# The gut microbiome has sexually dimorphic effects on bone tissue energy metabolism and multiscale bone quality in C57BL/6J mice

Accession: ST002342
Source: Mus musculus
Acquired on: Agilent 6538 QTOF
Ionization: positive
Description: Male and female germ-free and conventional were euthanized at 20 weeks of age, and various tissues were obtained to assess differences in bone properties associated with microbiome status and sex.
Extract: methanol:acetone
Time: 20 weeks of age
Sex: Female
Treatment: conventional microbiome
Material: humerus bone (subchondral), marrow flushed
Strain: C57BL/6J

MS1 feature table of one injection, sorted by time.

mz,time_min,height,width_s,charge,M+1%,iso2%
420.853,22.07,3.2e3,18,-,-,-
310.855,22.07,3.1e3,19,-,-,-
165.922,22.07,3.1e3,27,-,-,-
563.787,22.07,2.6e3,15,-,-,-
590.809,22.07,2.4e3,15,-,-,-
393.833,22.07,2.4e3,22,-,-,-
223.878,22.07,2.4e3,23,-,-,-
648.760,22.07,1.7e3,12,-,-,-
252.898,22.07,1.6e3,15,-,-,-
395.830,22.07,1.6e3,16,-,-,-
536.769,22.07,1.4e3,12,-,-,-
733.737,22.07,1.4e3,8,-,-,-
250.900,22.09,5.3e3,22,-,-,-
335.879,22.09,4.6e3,8,-,-,-
277.917,22.09,4.3e3,19,-,-,-
308.859,22.09,4.0e3,22,-,-,-
505.829,22.09,2.4e3,15,-,-,-
368.811,22.09,1.7e3,22,-,-,-
225.875,22.09,1.6e3,20,-,-,-
362.890,22.11,3.0e3,14,-,-,-
337.870,22.11,2.4e3,18,-,-,-
142.945,22.11,2.3e3,19,-,-,-
283.833,22.11,1.9e3,20,-,-,-
192.941,22.14,4.8e3,22,-,-,-
124.582,22.14,2.1e3,20,-,-,-
124.637,22.14,1.8e3,12,-,-,-
172.089,22.16,2.0e3,20,-,-,-
297.158,22.16,1.4e3,14,-,-,-
124.769,22.16,1.3e3,8,-,-,-
192.155,22.18,6.7e3,61,-,-,-
158.070,22.18,2.0e3,22,-,-,-
124.656,22.18,1.8e3,12,-,-,-
269.860,22.18,1.7e3,16,-,-,-
245.127,22.18,1.5e3,7,-,-,-
318.884,22.18,1.5e3,19,-,-,-
124.699,22.18,1.5e3,15,-,-,-
124.357,22.20,4.4e3,11,-,-,-
215.124,22.20,3.9e3,23,-,-,-
175.118,22.20,2.7e3,26,-,-,-
124.477,22.20,2.7e3,20,-,-,-
116.106,22.20,2.6e3,11,-,-,-
386.873,22.20,1.7e3,8,-,-,-
124.741,22.20,1.1e3,11,-,-,-
174.143,22.23,3.8e3,87,-,-,-
124.443,22.23,3.1e3,15,-,-,-
124.543,22.23,2.6e3,8,-,-,-
133.072,22.23,2.3e3,22,-,-,-
273.160,22.23,1.8e3,22,-,-,-
173.076,22.23,1.7e3,19,-,-,-
151.121,22.25,4.1e3,20,-,-,-
338.337,22.25,2.3e3,27,-,-,-
245.133,22.25,2.2e3,18,-,-,-
189.134,22.25,1.6e3,12,-,-,-
437.190,22.27,9.9e3,48,-,-,-
233.906,22.27,3.2e3,22,-,-,-
161.106,22.27,2.8e3,15,-,-,-
262.129,22.30,2.0e3,18,-,-,-
453.157,22.32,2.2e3,11,-,-,-
522.594,22.32,1.9e3,5,-,-,-
206.890,22.34,2.6e3,40,-,-,-
208.886,22.34,1.6e3,11,-,-,-
369.252,22.34,1.4e3,11,-,-,-
311.923,22.36,2.7e3,23,-,-,-
213.139,22.36,2.6e3,15,-,-,-
438.194,22.39,2.7e3,11,-,-,-
498.899,22.39,2.6e3,8,-,-,-
215.083,22.39,2.5e3,38,-,-,-
124.497,22.39,1.9e3,10,-,-,-
217.077,22.39,1.8e3,22,-,-,-
550.620,22.41,4.8e3,63,-,-,-
295.147,22.41,2.9e3,138,-,-,-
259.108,22.41,2.6e3,40,-,-,-
705.573,22.41,1.9e3,37,-,-,-
184.887,22.43,9.8e3,41,-,-,-
453.164,22.43,2.0e3,10,-,-,-
184.883,22.45,1.0e4,30,-,-,-
215.119,22.45,3.5e3,48,-,-,-
437.867,22.45,2.9e3,31,-,-,-
522.586,22.45,2.6e3,11,-,-,-
146.978,22.45,2.5e3,19,-,-,-
305.154,22.48,6.0e3,112,-,-,-
289.119,22.48,3.3e3,98,-,-,-
438.187,22.50,2.8e3,12,-,-,-
702.859,22.50,2.8e3,10,-,-,-
505.860,22.50,2.5e3,15,-,-,-
515.882,22.52,2.9e3,48,-,-,-
213.144,22.52,2.3e3,19,-,-,-
124.369,22.52,2.1e3,18,-,-,-
332.325,22.55,2.2e3,23,-,-,-
245.095,22.57,4.0e3,89,-,-,-
573.840,22.57,2.6e3,29,-,-,-
331.204,22.57,2.5e3,41,-,-,-
410.854,22.57,1.9e3,14,-,-,-
104.012,22.59,1.7e3,15,-,-,-
702.850,22.61,4.7e3,5,-,-,-
252.871,22.61,2.1e3,8,-,-,-
641.833,22.64,2.7e3,23,-,-,-
289.155,22.64,2.7e3,46,-,-,-
777.808,22.64,2.7e3,8,-,-,-
389.243,22.64,1.9e3,33,-,-,-
285.329,22.66,4.4e3,49,-,-,-
133.956,22.66,2.6e3,15,-,-,-
666.831,22.66,2.6e3,19,-,-,-
349.176,22.66,2.5e3,41,-,-,-
872.812,22.66,1.7e3,7,-,-,-
540.878,22.68,7.4e3,16,-,-,-
625.863,22.68,2.6e3,10,-,-,-
106.062,22.70,4.0e3,19,-,-,-
447.901,22.70,3.8e3,37,-,-,-
227.158,22.70,2.6e3,16,-,-,-
124.291,22.73,2.1e3,10,-,-,-
693.843,22.75,3.0e3,35,-,-,-
651.855,22.77,3.2e3,52,-,-,-
379.913,22.77,3.2e3,60,-,-,-
295.087,22.77,2.1e3,41,-,-,-
404.912,22.79,7.6e3,101,-,-,-
122.160,22.79,4.1e3,31,-,-,-
625.854,22.79,2.8e3,31,-,-,-
478.838,22.79,2.4e3,22,-,-,-
404.905,22.82,7.8e3,14,-,-,-
124.160,22.82,3.5e3,64,-,-,-
709.819,22.82,3.0e3,42,-,-,-
818.770,22.82,2.8e3,34,-,-,-
557.874,22.82,2.5e3,34,-,-,-
981.763,22.82,1.9e3,8,-,-,-
777.799,22.84,2.7e3,37,-,-,-
786.826,22.84,2.5e3,10,-,-,-
702.859,22.86,8.9e3,15,-,-,-
540.887,22.86,8.5e3,23,-,-,-
139.117,22.86,4.6e3,87,-,-,-
336.925,22.89,8.0e3,84,-,-,-
530.855,22.89,3.4e3,54,-,-,-
284.907,22.89,3.2e3,61,-,-,-
368.417,22.89,2.5e3,22,-,-,-
394.876,22.89,2.4e3,14,-,-,-
913.778,22.89,2.0e3,19,-,-,-
583.873,22.91,3.2e3,69,-,-,-
761.829,22.91,2.4e3,15,-,-,-
845.790,22.91,2.2e3,45,-,-,-
124.191,22.91,2.2e3,15,-,-,-
922.801,22.91,2.1e3,11,-,-,-
175.030,22.93,3.0e3,63,-,-,-
682.794,22.93,2.8e3,34,-,-,-
146.978,22.95,2.9e3,26,-,-,-
259.108,22.95,2.5e3,16,-,-,-
124.202,22.95,2.2e3,10,-,-,-
744.839,22.98,5.6e3,33,-,-,-
447.894,22.98,3.2e3,10,-,-,-
719.843,22.98,3.1e3,67,-,-,-
802.797,22.98,2.6e3,65,-,-,-
352.890,23.00,8.1e3,97,-,-,-
598.842,23.00,4.1e3,84,-,-,-
289.155,23.00,2.5e3,7,-,-,-
389.243,23.00,2.2e3,14,-,-,-
886.760,23.02,2.5e3,41,-,-,-
734.812,23.02,2.2e3,30,-,-,-
354.892,23.04,3.0e3,27,-,-,-
242.922,23.04,2.4e3,11,-,-,-
422.875,23.07,4.1e3,98,-,-,-
331.204,23.07,2.7e3,12,-,-,-
133.956,23.11,3.2e3,7,-,-,-
666.822,23.11,3.1e3,57,-,-,-
786.826,23.11,2.6e3,14,-,-,-
488.867,23.14,8.1e3,95,-,-,-
750.783,23.16,3.4e3,42,-,-,-
614.810,23.16,3.0e3,29,-,-,-
870.783,23.16,2.9e3,63,-,-,-
954.747,23.18,2.2e3,37,-,-,-
437.183,23.20,3.5e3,10,-,-,-
626.838,23.20,3.2e3,98,-,-,-
354.892,23.20,2.9e3,11,-,-,-
761.829,23.20,2.0e3,8,-,-,-
556.848,23.23,6.6e3,10,-,-,-
227.158,23.23,3.1e3,86,-,-,-
122.160,23.27,3.8e3,33,-,-,-
298.965,23.27,2.5e3,30,-,-,-
1074.749,23.29,2.0e3,8,-,-,-
295.087,23.32,2.6e3,29,-,-,-
162.996,23.34,4.2e3,49,-,-,-
556.856,23.41,7.8e3,71,-,-,-
896.786,23.41,6.2e3,89,-,-,-
830.796,23.41,3.1e3,75,-,-,-
705.573,23.41,2.4e3,35,-,-,-
854.814,23.43,3.0e3,116,-,-,-
175.030,23.43,2.9e3,10,-,-,-
923.805,23.43,2.8e3,71,-,-,-
447.901,23.45,3.1e3,38,-,-,-
966.772,23.45,2.3e3,15,-,-,-
472.898,23.48,7.9e3,98,-,-,-
624.837,23.48,7.9e3,99,-,-,-
964.773,23.48,5.4e3,84,-,-,-
898.784,23.48,2.6e3,75,-,-,-
990.792,23.48,2.0e3,8,-,-,-
331.204,23.48,1.9e3,11,-,-,-
540.878,23.50,9.7e3,80,-,-,-
227.950,23.50,6.8e3,87,-,-,-
227.037,23.50,2.4e3,11,-,-,-
744.848,23.52,7.6e3,33,-,-,-
490.861,23.52,3.1e3,8,-,-,-
839.831,23.52,2.5e3,63,-,-,-
676.854,23.54,8.5e3,101,-,-,-
1100.748,23.54,4.0e3,84,-,-,-
812.830,23.54,3.9e3,80,-,-,-
762.809,23.54,3.5e3,95,-,-,-
1006.757,23.54,2.6e3,69,-,-,-
771.845,23.54,2.5e3,64,-,-,-
312.033,23.54,2.4e3,10,-,-,-
828.802,23.57,7.6e3,90,-,-,-
880.817,23.57,4.2e3,71,-,-,-
948.804,23.57,3.8e3,82,-,-,-
694.824,23.57,3.5e3,123,-,-,-
558.852,23.57,3.1e3,89,-,-,-
762.818,23.57,2.9e3,11,-,-,-
635.874,23.57,2.3e3,15,-,-,-
974.801,23.59,9.1e3,63,-,-,-
760.812,23.59,8.5e3,90,-,-,-
1042.790,23.59,7.1e3,57,-,-,-
1032.761,23.59,4.1e3,87,-,-,-
1246.747,23.59,3.5e3,59,-,-,-
1236.720,23.59,3.2e3,44,-,-,-
1016.790,23.59,3.1e3,65,-,-,-
1168.734,23.59,3.1e3,65,-,-,-
938.769,23.59,3.0e3,86,-,-,-
922.801,23.61,2.6e3,40,-,-,-
515.882,23.61,2.5e3,27,-,-,-
1084.777,23.61,2.5e3,38,-,-,-
991.790,23.61,2.4e3,30,-,-,-
907.818,23.61,2.2e3,11,-,-,-
692.827,23.63,9.0e3,101,-,-,-
1110.775,23.63,6.0e3,59,-,-,-
786.826,23.63,2.4e3,46,-,-,-
1382.720,23.63,2.1e3,15,-,-,-
1178.760,23.66,4.9e3,53,-,-,-
567.882,23.66,2.3e3,20,-,-,-
431.913,23.73,3.3e3,64,-,-,-
583.873,23.73,3.0e3,20,-,-,-
1314.733,23.73,2.5e3,53,-,-,-
106.955,23.75,2.1e3,10,-,-,-
437.183,23.79,3.7e3,18,-,-,-
215.119,23.79,3.1e3,37,-,-,-
734.802,23.79,2.3e3,14,-,-,-
651.855,23.82,2.9e3,37,-,-,-
490.861,23.82,2.7e3,20,-,-,-
133.956,23.86,2.8e3,35,-,-,-
289.155,23.86,2.5e3,20,-,-,-
389.243,23.86,2.3e3,20,-,-,-
870.776,23.86,1.9e3,33,-,-,-
922.801,23.86,1.7e3,16,-,-,-
213.144,23.88,3.0e3,11,-,-,-
269.991,23.91,2.5e3,15,-,-,-
254.244,23.91,2.1e3,14,-,-,-
437.190,23.95,3.5e3,56,-,-,-
598.842,23.95,2.8e3,11,-,-,-
447.894,23.95,2.5e3,30,-,-,-
515.882,23.95,2.1e3,26,-,-,-
744.848,24.00,4.3e3,8,-,-,-
635.874,24.02,1.7e3,11,-,-,-
231.058,24.07,2.2e3,11,-,-,-
349.176,24.09,2.2e3,7,-,-,-
666.822,24.09,1.9e3,16,-,-,-
703.855,24.11,2.0e3,16,-,-,-
104.012,24.11,1.5e3,12,-,-,-
171.182,24.13,2.1e3,37,-,-,-
923.802,24.13,2.0e3,33,-,-,-
120.078,24.16,2.4e3,23,-,-,-
111.088,24.16,2.3e3,16,-,-,-
938.763,24.20,1.6e3,8,-,-,-
254.244,24.23,2.2e3,16,-,-,-
162.996,24.25,5.6e3,10,-,-,-
437.183,24.27,2.3e3,34,-,-,-
718.835,24.27,1.8e3,18,-,-,-
102.225,24.32,1.7e3,12,-,-,-
192.155,24.34,2.7e3,8,-,-,-
651.855,24.34,2.3e3,38,-,-,-
102.239,24.36,1.6e3,14,-,-,-
331.204,24.38,2.0e3,18,-,-,-
369.258,24.38,1.9e3,14,-,-,-
540.878,24.41,3.8e3,11,-,-,-
126.969,24.41,2.4e3,12,-,-,-
213.139,24.41,2.0e3,11,-,-,-
291.116,24.41,1.8e3,11,-,-,-
420.875,24.43,4.6e3,12,-,-,-
141.134,24.45,2.4e3,15,-,-,-
289.155,24.45,2.0e3,18,-,-,-
336.918,24.47,3.5e3,22,-,-,-
252.965,24.50,2.4e3,12,-,-,-
437.190,24.54,2.0e3,18,-,-,-
1032.761,24.54,2.0e3,15,-,-,-
166.133,24.57,2.9e3,11,-,-,-
161.013,24.57,2.6e3,60,-,-,-
284.907,24.59,2.2e3,26,-,-,-
102.246,24.59,1.7e3,12,-,-,-
389.243,24.61,2.0e3,15,-,-,-
102.215,24.61,1.8e3,16,-,-,-
556.856,24.63,3.3e3,15,-,-,-
162.012,24.66,1.8e3,10,-,-,-
162.992,24.68,6.6e3,26,-,-,-
215.124,24.68,3.0e3,19,-,-,-
102.285,24.68,1.6e3,14,-,-,-
231.058,24.70,3.3e3,26,-,-,-
404.905,24.70,3.1e3,10,-,-,-
349.176,24.70,2.3e3,26,-,-,-
104.012,24.70,1.3e3,8,-,-,-
106.955,24.91,2.4e3,7,-,-,-
